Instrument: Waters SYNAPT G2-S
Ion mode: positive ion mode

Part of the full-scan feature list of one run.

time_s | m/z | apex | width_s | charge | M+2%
412 | 763.6066 | 1.6e3 | 63 | - | -
412 | 830.4925 | 1.5e3 | 64 | - | -
412 | 449.2427 | 9.7e2 | 42 | - | -
415 | 760.5077 | 9.3e2 | 51 | - | -
415 | 289.1419 | 8.2e2 | 47 | - | -
415 | 273.1665 | 7.8e2 | 42 | - | -
420 | 848.5588 | 1.5e3 | 71 | - | -
424 | 423.1981 | 1.9e3 | 30 | - | -
424 | 407.2029 | 1.3e3 | 51 | - | -
424 | 836.6692 | 8.2e2 | 35 | - | -
424 | 827.5667 | 7.5e2 | 33 | - | -
424 | 215.1247 | 7.5e2 | 25 | - | -
424 | 807.6361 | 7.0e2 | 35 | - | -
424 | 795.5035 | 6.7e2 | 38 | - | -
424 | 239.0885 | 6.3e2 | 21 | - | -
429 | 261.1460 | 1.3e3 | 47 | - | -
429 | 423.2893 | 1.2e3 | 25 | - | -
429 | 774.5890 | 1.2e3 | 33 | - | -
429 | 137.9645 | 1.1e3 | 93 | - | -
429 | 799.5338 | 1.1e3 | 84 | - | -
429 | 377.2292 | 1.1e3 | 26 | - | -
429 | 817.5457 | 7.7e2 | 26 | - | -
429 | 637.5187 | 7.0e2 | 51 | - | -
429 | 171.0995 | 6.4e2 | 30 | - | -
433 | 555.2925 | 8.1e2 | 56 | - | -
433 | 373.1974 | 8.1e2 | 51 | - | -
433 | 413.3099 | 8.0e2 | 75 | - | -
433 | 779.5448 | 7.3e2 | 68 | - | -
436 | 402.2369 | 1.6e3 | 21 | - | -
436 | 730.5362 | 1.5e3 | 119 | 1 | -
436 | 145.1014 | 1.4e3 | 21 | - | -
436 | 820.5295 | 1.1e3 | 72 | - | -
436 | 128.0621 | 9.7e2 | 26 | - | -
436 | 842.5564 | 8.1e2 | 38 | - | -
436 | 365.1051 | 8.0e2 | 38 | - | -
441 | 828.5045 | 9.9e2 | 21 | - | -
445 | 439.3199 | 1.4e3 | 42 | - | -
445 | 245.1528 | 1.2e3 | 52 | - | -
445 | 159.1169 | 6.7e2 | 56 | - | -
445 | 624.3534 | 6.6e2 | 47 | - | -
450 | 105.0702 | 1.4e3 | 38 | - | -
450 | 749.5200 | 1.0e3 | 115 | - | -
450 | 720.5450 | 8.7e2 | 77 | - | -
450 | 748.5777 | 7.4e2 | 30 | - | -
454 | 363.1768 | 1.7e3 | 47 | - | -
454 | 421.2703 | 1.5e3 | 38 | - | -
454 | 427.2108 | 1.2e3 | 25 | - | -
459 | 390.9934 | 1.6e3 | 25 | - | -
459 | 621.3006 | 9.3e2 | 26 | - | -
459 | 464.3113 | 8.0e2 | 59 | - | -
459 | 392.9889 | 7.9e2 | 17 | - | -
459 | 267.2681 | 7.4e2 | 25 | - | -
462 | 657.2543 | 1.6e3 | 30 | - | -
462 | 357.2034 | 1.2e3 | 68 | - | -
462 | 760.5133 | 9.4e2 | 43 | - | -
462 | 746.6053 | 6.8e2 | 63 | - | -
466 | 419.2411 | 2.0e3 | 21 | - | -
466 | 329.1308 | 2.0e3 | 25 | - | -
466 | 659.2535 | 1.2e3 | 25 | - | -
466 | 391.2085 | 1.2e3 | 17 | - | -
466 | 623.3494 | 1.0e3 | 89 | - | -
466 | 233.1530 | 8.1e2 | 68 | - | -
471 | 351.1961 | 1.9e3 | 17 | - | -
471 | 832.5031 | 1.5e3 | 102 | - | -
471 | 819.5803 | 8.2e2 | 33 | - | -
471 | 182.9615 | 7.8e2 | 38 | - | -
475 | 265.2712 | 1.3e3 | 26 | - | -
475 | 757.5580 | 9.5e2 | 38 | - | -
480 | 385.8339 | 1.5e3 | 116 | - | -
480 | 135.1169 | 1.1e3 | 67 | - | -
480 | 508.3030 | 7.2e2 | 47 | - | -
484 | 807.5037 | 1.6e3 | 114 | - | -
484 | 157.1016 | 1.4e3 | 30 | - | -
484 | 610.3337 | 1.2e3 | 156 | - | -
484 | 817.6444 | 6.6e2 | 30 | - | -
489 | 425.3259 | 2.0e3 | 44 | - | -
489 | 449.2520 | 1.8e3 | 25 | - | -
489 | 363.2505 | 1.6e3 | 39 | - | -
489 | 828.5085 | 1.4e3 | 35 | - | -
489 | 636.3489 | 1.4e3 | 47 | - | -
489 | 789.5487 | 1.3e3 | 42 | - | -
489 | 816.5387 | 1.2e3 | 30 | - | -
489 | 801.6189 | 9.6e2 | 110 | - | -
489 | 824.6158 | 9.6e2 | 46 | - | -
489 | 800.6724 | 9.1e2 | 72 | - | -
489 | 147.1171 | 8.3e2 | 26 | - | -
489 | 728.5587 | 7.0e2 | 39 | - | -
492 | 392.3399 | 2.1e3 | 81 | - | -
492 | 836.6701 | 1.7e3 | 51 | - | -
492 | 133.0636 | 1.7e3 | 115 | - | -
492 | 818.5765 | 1.6e3 | 30 | - | -
492 | 830.5472 | 1.2e3 | 34 | - | -
492 | 365.2298 | 1.0e3 | 34 | - | -
492 | 823.6053 | 7.1e2 | 33 | - | -
496 | 329.1717 | 1.9e3 | 35 | - | -
496 | 329.2085 | 1.3e3 | 39 | - | -
496 | 107.0853 | 9.9e2 | 35 | - | -
501 | 819.7000 | 8.2e2 | 39 | - | -
505 | 825.5541 | 1.6e3 | 35 | - | -
505 | 341.2072 | 1.3e3 | 26 | - | -
